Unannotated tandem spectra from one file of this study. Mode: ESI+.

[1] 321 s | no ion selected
dominant:
346.3000

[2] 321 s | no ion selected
dominant:
184.1000

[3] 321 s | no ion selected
dominant:
184.1000

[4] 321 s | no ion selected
dominant:
551.5000

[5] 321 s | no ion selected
dominant:
549.5000

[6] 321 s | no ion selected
dominant:
184.1000

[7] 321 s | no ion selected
dominant:
184.1000

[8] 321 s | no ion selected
dominant:
184.1000

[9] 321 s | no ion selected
dominant:
184.1000

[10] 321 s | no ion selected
dominant:
346.3000

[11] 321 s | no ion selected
dominant:
649.5000

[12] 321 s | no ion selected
dominant:
184.1000

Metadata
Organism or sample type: Mus musculus
MS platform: Agilent 6460 QQQ
Study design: Mouse liver metabolites were mixed with condensates of the MED1 low-complexity domain and phage lambda RNA. Input, aqueous and condensate phases were compared to quantify phospholipid enrichment using isotope-labelled standards. Subsets varied the timing of metabolite addition and the heat step.
Run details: extract: no heat step; method: standard dilution 1 in 20; fraction: aqueous; material: liver metabolite extract with MED1 condensates; metabolite timing: added before incubation; treatment: MED1 low-complexity domain with 150 nM RNA
Data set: Biomolecular condensates create phospholipid-enriched microenvironments (Part 6)
Repository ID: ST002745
